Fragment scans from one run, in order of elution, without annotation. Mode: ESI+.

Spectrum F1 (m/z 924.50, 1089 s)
[502.329 12.9] [518.301 19.4] [520.321 11.4] [521.325 5.6] [522.360 5.4] [544.333 16.7] [545.353 7.5] [548.309 5.7] [560.308 57.6] [561.314 20.0] [562.311 9.4] [678.383 6.9] [901.526 5.4] [904.547 6.2] [905.524 100.0] [906.267 5.2] [906.519 58.3] [907.252 6.2] [907.536 23.0] [908.531 20.2] [909.347 5.1] [909.506 13.4] [912.594 8.3] [915.984 8.0] [917.521 5.1] [917.995 5.1] [919.596 5.7] [922.006 5.4]

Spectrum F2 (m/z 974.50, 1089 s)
[480.345 8.7] [501.224 6.7] [502.325 14.9] [503.330 7.9] [504.343 11.3] [518.297 38.6] [519.311 11.7] [520.316 23.0] [521.312 7.3] [522.347 16.1] [523.361 9.6] [544.340 38.5] [545.336 17.5] [548.303 8.0] [560.311 100.0] [561.313 30.4] [562.314 10.2] [696.387 8.5] [900.176 8.7] [950.545 19.1] [950.601 10.2] [951.556 28.3] [952.628 6.9] [959.663 12.9] [960.540 8.9] [960.679 12.5] [963.596 9.3] [972.641 38.4]

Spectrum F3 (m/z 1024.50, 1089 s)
[501.233 6.9] [502.321 6.4] [518.297 27.6] [519.307 9.2] [520.309 18.1] [522.350 28.7] [523.355 10.2] [544.328 42.4] [545.336 13.0] [548.310 6.1] [560.310 100.0] [561.308 35.0] [562.313 9.8] [563.201 9.4] [1001.685 37.2] [1002.570 5.8] [1002.687 21.1] [1003.715 16.1] [1004.589 10.3] [1004.692 13.8] [1005.747 6.3] [1006.726 6.5] [1010.570 7.5] [1012.569 6.0] [1014.637 10.9] [1016.627 17.5] [1017.662 11.6] [1018.653 8.8]

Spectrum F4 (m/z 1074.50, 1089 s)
[502.331 5.0] [518.298 19.8] [520.309 18.9] [522.351 6.1] [523.318 5.1] [544.329 26.2] [545.334 8.4] [549.316 6.1] [560.306 100.0] [561.314 32.7] [562.309 12.2] [1050.496 8.7] [1053.693 7.3] [1054.661 13.4] [1055.632 7.3] [1056.710 9.4] [1062.585 6.5] [1062.744 6.5] [1064.409 5.8] [1065.406 6.9] [1065.662 32.8] [1065.858 8.8] [1066.526 7.3] [1066.671 16.5] [1068.501 10.2] [1068.690 11.4] [1069.626 5.8] [1071.765 8.0]

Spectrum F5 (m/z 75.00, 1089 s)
[53.003 11.7] [53.039 5.4] [55.055 3.8] [56.049 3.0] [58.032 7.1] [59.050 100.0] [60.022 2.8] [60.045 5.3] [60.060 2.7] [60.083 4.0] [61.037 11.2] [63.022 3.6] [65.040 5.5] [67.992 2.8] [68.047 4.7] [69.046 17.2] [70.066 5.7] [72.045 2.9] [72.080 6.3]

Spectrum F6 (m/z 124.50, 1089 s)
[58.064 66.3] [59.049 36.1] [59.071 26.3] [65.037 17.5] [67.051 8.3] [69.034 5.1] [72.078 10.2] [73.064 18.2] [77.037 8.6] [78.035 7.0] [81.071 4.9] [86.061 4.7] [91.053 16.8] [93.063 7.7] [95.057 5.3] [100.075 5.4] [108.076 9.0] [109.009 4.5] [114.089 8.5] [115.052 9.3] [117.063 7.5] [118.060 11.3] [118.086 100.0] [119.087 12.4] [120.084 10.7] [121.030 15.9] [121.073 7.5] [122.053 6.0]

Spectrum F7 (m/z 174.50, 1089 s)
[59.049 9.1] [77.037 10.9] [79.055 8.7] [95.084 9.2] [102.091 12.0] [105.071 9.1] [107.049 11.4] [130.068 8.8] [132.078 9.8] [133.067 9.9] [133.102 9.6] [135.045 28.9] [135.101 19.6] [149.024 46.9] [152.147 10.6] [156.045 14.4] [157.080 11.8] [158.098 11.0] [158.155 100.0] [161.098 13.1] [163.037 10.6] [163.125 11.7] [165.070 25.8] [165.133 11.4] [167.103 11.0] [170.096 15.8] [171.151 10.8] [172.121 12.3]

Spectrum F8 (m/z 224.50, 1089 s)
[57.069 15.4] [69.068 14.4] [77.036 14.7] [91.052 19.7] [93.067 13.0] [117.067 11.9] [143.079 12.8] [145.097 12.2] [147.078 13.4] [149.021 75.2] [159.062 24.5] [161.095 13.2] [165.053 22.4] [177.053 15.8] [177.123 16.9] [188.104 17.5] [191.079 12.8] [203.137 14.4] [204.137 40.6] [205.155 100.0] [206.161 16.7] [207.166 21.2] [209.150 15.1] [211.203 11.8] [217.106 21.3] [219.172 23.6] [220.179 31.0] [222.114 12.1]

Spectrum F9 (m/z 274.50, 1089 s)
[57.070 3.7] [67.053 2.0] [81.068 3.2] [95.083 3.1] [109.101 1.7] [112.894 1.8] [121.029 3.9] [133.100 2.4] [149.023 100.0] [150.025 11.1] [158.190 2.1] [163.150 2.2] [186.221 3.4] [190.078 2.7] [191.085 19.7] [192.086 1.9] [201.045 3.1] [205.084 8.0] [253.214 5.2] [255.170 3.2] [256.299 9.8] [257.302 2.4] [261.216 1.9] [263.234 1.8] [265.167 2.3] [270.284 4.6] [270.317 5.5] [271.318 1.8]

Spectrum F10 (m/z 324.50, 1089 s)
[106.086 19.6] [112.895 11.4] [119.086 11.2] [147.080 74.0] [212.237 15.1] [255.221 15.4] [259.198 9.4] [265.133 9.5] [277.216 12.4] [279.234 26.2] [287.200 11.0] [291.239 12.4] [295.223 13.1] [301.137 10.6] [303.239 16.1] [304.301 100.0] [305.147 9.7] [305.304 19.2] [307.254 12.7] [310.247 17.3] [313.245 12.5] [314.340 15.3] [315.338 10.8] [316.282 50.9] [317.118 16.4] [317.284 17.8] [321.233 13.7] [322.291 12.3]

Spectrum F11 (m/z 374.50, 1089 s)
[119.047 18.7] [129.055 31.1] [147.082 24.8] [149.024 100.0] [167.036 18.4] [173.135 19.1] [219.101 34.6] [267.001 18.5] [279.232 29.8] [289.230 19.2] [301.293 17.7] [315.159 18.8] [321.245 37.9] [335.273 28.1] [353.222 30.9] [354.243 57.1] [354.337 28.2] [355.069 24.8] [355.242 19.3] [358.279 26.3] [362.321 24.8] [363.316 19.4] [365.214 27.9] [365.288 21.6] [366.297 29.3] [367.235 18.9] [371.106 28.0] [371.317 30.9]

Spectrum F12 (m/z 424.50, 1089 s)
[85.028 18.0] [133.092 17.2] [177.123 16.5] [185.121 13.4] [266.284 16.7] [269.186 15.4] [279.234 100.0] [280.235 27.9] [319.294 16.8] [367.296 18.9] [377.292 18.9] [387.310 13.1] [391.276 14.6] [395.294 60.5] [396.305 14.4] [399.270 13.4] [401.307 16.7] [405.299 13.5] [407.276 12.8] [407.333 39.0] [410.301 40.5] [411.319 17.6] [412.336 37.7] [413.305 51.0] [414.308 22.5] [419.311 13.7] [420.341 12.3] [422.345 12.2]

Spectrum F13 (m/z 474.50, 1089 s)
[86.095 19.8] [104.105 78.7] [124.998 33.2] [166.061 22.0] [181.024 38.4] [184.072 100.0] [185.075 7.5] [240.099 41.8] [279.230 16.4] [293.245 9.2] [337.233 10.2] [339.289 13.2] [341.015 17.2] [363.308 32.9] [401.268 27.6] [419.312 9.1] [429.087 14.4] [429.338 23.9] [437.326 22.0] [443.312 8.5] [445.116 16.5] [447.344 28.4] [448.344 10.1] [451.329 17.8] [462.300 9.7] [463.319 8.3] [465.348 11.1] [467.275 14.8]

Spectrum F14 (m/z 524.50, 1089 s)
[86.095 3.4] [104.106 18.9] [124.998 3.7] [184.071 50.0] [185.075 9.2] [258.108 3.1] [281.050 4.3] [339.288 7.7] [407.335 6.5] [424.364 5.1] [429.326 2.6] [445.286 9.4] [446.285 3.2] [485.262 7.8] [502.322 4.7] [503.325 2.6] [504.343 35.8] [505.346 13.0] [506.350 3.1] [510.355 22.8] [511.357 8.2] [512.356 3.6] [518.299 15.4] [519.175 4.3] [519.309 5.8] [520.313 10.2] [521.326 9.5] [522.353 100.0]

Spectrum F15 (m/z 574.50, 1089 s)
[104.105 8.9] [184.073 2.7] [227.200 4.6] [279.230 1.8] [445.291 3.0] [501.237 39.3] [502.241 12.9] [503.234 7.4] [518.295 2.0] [522.348 7.3] [523.361 1.7] [539.373 2.2] [550.619 3.2] [551.326 1.7] [555.333 2.2] [555.406 4.5] [556.405 2.4] [559.293 3.6] [560.308 100.0] [561.314 50.9] [562.312 30.8] [563.204 13.6] [563.318 7.4] [564.204 3.7] [565.205 3.7] [567.150 3.2] [569.152 2.2] [572.436 13.2]

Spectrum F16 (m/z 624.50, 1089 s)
[133.084 10.6] [227.201 28.6] [355.068 32.7] [356.068 12.6] [544.333 22.0] [560.304 59.1] [561.306 26.6] [583.403 18.1] [599.435 20.1] [600.433 22.8] [601.431 12.5] [605.379 15.8] [607.227 13.8] [609.264 19.2] [610.180 48.1] [611.183 30.3] [611.303 11.2] [612.174 21.4] [613.181 12.6] [615.436 13.3] [616.174 36.4] [616.459 100.0] [617.179 13.7] [617.458 51.2] [618.268 12.7] [618.462 11.0] [621.357 58.4] [622.365 18.3]

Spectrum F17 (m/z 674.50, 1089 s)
[184.073 10.0] [227.202 23.1] [341.016 11.8] [355.072 9.0] [429.091 17.5] [430.091 9.1] [501.238 8.8] [518.304 11.5] [520.321 9.3] [544.327 12.1] [560.314 40.5] [561.318 13.0] [616.180 20.3] [651.403 19.1] [653.417 15.0] [655.490 9.4] [658.469 9.1] [660.304 11.3] [660.491 100.0] [661.390 11.5] [661.496 40.8] [662.455 30.1] [665.390 91.6] [666.403 38.6] [667.388 18.3] [671.319 9.8] [671.453 21.9] [672.460 9.5]

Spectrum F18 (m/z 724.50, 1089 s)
[184.074 71.9] [227.203 14.6] [459.288 11.2] [518.312 17.6] [560.310 55.9] [561.315 19.5] [562.310 14.1] [686.425 10.5] [701.382 11.6] [701.556 19.1] [703.571 72.2] [704.531 76.2] [705.338 19.1] [705.518 15.4] [705.560 9.9] [706.407 11.8] [707.432 19.1] [708.408 9.2] [709.414 100.0] [710.422 42.3] [711.417 22.4] [712.404 11.4] [715.261 10.3] [715.343 9.9] [715.485 27.4] [717.429 12.6] [718.341 11.0] [718.544 15.2]

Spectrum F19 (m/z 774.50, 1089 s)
[184.070 30.2] [227.199 12.7] [501.231 12.1] [518.299 12.3] [519.319 8.7] [520.325 10.5] [544.333 13.7] [560.308 63.1] [561.314 25.6] [562.313 12.4] [751.480 11.3] [752.490 11.9] [753.439 100.0] [754.429 40.2] [755.437 32.3] [756.441 10.1] [756.543 18.8] [757.554 10.4] [758.219 12.7] [762.887 16.2] [765.316 9.7] [766.113 8.8] [767.526 23.3] [768.156 12.7] [768.500 11.4] [769.469 19.8] [770.494 12.7] [771.514 8.8]

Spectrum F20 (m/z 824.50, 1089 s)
[501.246 11.5] [502.333 14.0] [504.341 11.6] [518.306 33.7] [519.298 11.7] [520.310 17.5] [544.326 23.5] [560.308 100.0] [561.323 25.2] [562.305 13.0] [564.495 11.3] [803.509 10.9] [804.552 39.0] [805.574 15.5] [806.549 12.5] [808.423 13.0] [810.134 16.7] [811.526 11.4] [812.489 13.0] [813.478 18.3] [815.559 12.0] [817.486 22.5] [818.421 12.1] [818.505 33.5] [819.536 15.2] [820.566 48.3] [821.560 19.4] [822.400 14.6]

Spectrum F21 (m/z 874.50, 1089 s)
[501.237 3.9] [518.306 11.3] [520.319 9.9] [544.339 21.7] [545.345 8.4] [560.312 44.3] [561.312 17.8] [562.309 5.7] [563.316 4.3] [730.373 5.5] [851.452 3.9] [856.573 5.0] [857.452 6.4] [858.425 7.5] [859.477 4.8] [860.475 6.4] [861.372 4.0] [861.498 100.0] [862.501 56.3] [863.503 24.1] [864.518 11.3] [864.600 7.5] [865.495 6.6] [865.592 7.5] [867.580 12.8] [869.469 5.7] [870.565 7.3] [872.526 4.4]

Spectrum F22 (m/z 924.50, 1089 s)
[518.303 22.7] [519.315 5.1] [520.308 10.1] [544.343 10.9] [560.311 43.6] [561.323 20.2] [562.318 5.9] [694.373 6.1] [900.817 5.6] [901.528 5.1] [904.005 7.5] [905.528 100.0] [906.267 5.7] [906.516 44.9] [906.825 4.8] [907.529 34.7] [908.529 11.9] [908.829 6.7] [909.255 8.1] [909.481 6.5] [911.573 5.4] [912.539 4.9] [914.307 6.0] [915.983 4.9] [916.423 4.9] [921.017 5.9] [921.559 5.7] [922.005 8.2]

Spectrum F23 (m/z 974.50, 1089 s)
[480.347 8.0] [502.327 15.2] [504.345 8.8] [518.303 35.2] [519.301 8.0] [520.311 23.6] [522.360 14.3] [523.366 11.0] [544.329 47.4] [545.334 13.7] [560.313 100.0] [561.309 28.8] [562.310 12.3] [900.182 7.8] [936.133 7.9] [950.546 10.8] [950.586 8.8] [951.561 19.7] [953.627 10.9] [954.404 13.6] [955.992 8.0] [956.645 7.6] [956.717 9.6] [959.673 16.1] [961.646 9.6] [966.676 7.3] [972.135 7.2] [972.645 27.2]

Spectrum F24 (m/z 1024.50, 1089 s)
[501.239 5.4] [504.351 5.3] [518.295 23.8] [519.300 6.5] [520.310 8.7] [521.321 6.8] [522.354 36.0] [523.361 7.4] [544.327 35.9] [545.337 8.7] [547.224 5.7] [560.310 100.0] [561.307 28.5] [562.306 9.5] [1000.648 6.0] [1001.545 6.0] [1001.687 40.0] [1002.671 14.9] [1002.726 5.2] [1003.556 5.2] [1003.706 12.1] [1004.751 6.6] [1011.597 8.0] [1014.659 10.5] [1016.672 8.6] [1017.690 9.1] [1018.883 6.1] [1020.636 5.3]

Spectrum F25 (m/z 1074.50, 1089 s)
[501.237 6.1] [503.320 5.7] [518.300 18.7] [520.307 16.1] [522.354 8.3] [544.333 23.8] [545.348 5.9] [548.306 7.7] [560.311 100.0] [561.313 33.9] [562.305 9.5] [634.216 6.6] [1050.677 7.6] [1051.617 6.4] [1052.561 8.7] [1053.686 6.7] [1054.654 6.2] [1059.586 6.2] [1063.838 8.5] [1064.848 5.9] [1065.671 24.5] [1066.500 6.8] [1066.683 13.3] [1067.545 6.2] [1067.673 8.0] [1067.892 7.1] [1072.669 8.6] [1072.849 8.2]

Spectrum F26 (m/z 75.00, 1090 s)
[51.021 5.2] [53.002 22.2] [53.040 7.4] [55.056 2.1] [56.051 6.6] [57.041 2.9] [59.049 100.0] [60.051 6.8] [60.082 3.0] [61.029 4.5] [65.041 1.5] [69.046 16.5] [70.064 12.6] [72.044 2.9]

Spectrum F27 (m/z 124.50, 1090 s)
[58.031 4.2] [58.065 51.9] [59.049 29.5] [59.072 16.7] [65.039 18.1] [67.055 4.4] [70.065 5.7] [72.081 23.7] [73.065 17.7] [77.038 10.7] [79.057 6.0] [80.052 6.4] [91.056 8.9] [93.059 22.1] [102.053 4.3] [103.056 5.8] [106.068 4.8] [107.081 5.9] [108.078 5.9] [109.014 4.9] [109.080 6.0] [115.060 4.6] [116.063 5.8] [117.062 7.4] [118.087 100.0] [119.080 16.6] [121.033 18.1] [122.098 9.1]

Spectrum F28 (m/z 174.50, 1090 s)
[73.066 15.3] [77.039 9.8] [79.054 10.2] [93.070 10.0] [102.092 16.3] [103.048 10.6] [105.070 17.2] [121.073 14.5] [128.062 13.4] [131.081 14.6] [132.080 11.6] [133.062 17.5] [135.045 42.6] [135.100 22.8] [149.022 40.8] [152.063 9.6] [153.080 9.9] [157.082 12.2] [158.096 17.2] [158.154 100.0] [161.095 14.1] [162.116 15.5] [163.037 13.8] [163.125 12.5] [165.068 41.2] [169.081 12.2] [170.100 9.6] [171.105 11.9]

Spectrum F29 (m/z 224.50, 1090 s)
[69.070 17.6] [77.036 18.5] [93.070 25.5] [140.999 19.8] [145.098 17.7] [149.021 100.0] [157.100 17.2] [158.027 17.3] [159.068 29.7] [161.090 18.0] [165.052 17.6] [173.084 19.9] [174.089 18.1] [177.054 18.2] [179.108 22.3] [180.118 17.7] [188.107 25.6] [189.118 19.5] [204.136 59.3] [205.156 85.0] [207.165 18.2] [208.170 21.0] [211.125 19.8] [215.132 36.6] [217.109 41.1] [219.171 21.8] [220.179 30.5] [222.113 29.2]

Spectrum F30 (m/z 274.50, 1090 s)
[57.069 3.1] [81.068 2.5] [95.082 2.3] [121.027 3.0] [135.115 2.2] [149.022 100.0] [150.025 11.3] [151.025 2.5] [158.186 1.8] [161.096 2.1] [165.056 1.7] [186.223 3.4] [191.084 17.5] [192.086 4.0] [201.048 2.3] [204.138 1.8] [205.086 6.1] [217.189 1.7] [251.203 1.8] [253.209 3.7] [256.299 8.9] [257.206 1.9] [257.302 2.8] [258.236 2.4] [259.164 1.8] [266.143 1.8] [270.279 3.0] [270.313 5.3]

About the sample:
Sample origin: Homo sapiens
MS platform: TripleTOF 5600+
Material: serum
Clinical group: NASH with hepatocellular carcinoma
Method: SWATH positive mode
Data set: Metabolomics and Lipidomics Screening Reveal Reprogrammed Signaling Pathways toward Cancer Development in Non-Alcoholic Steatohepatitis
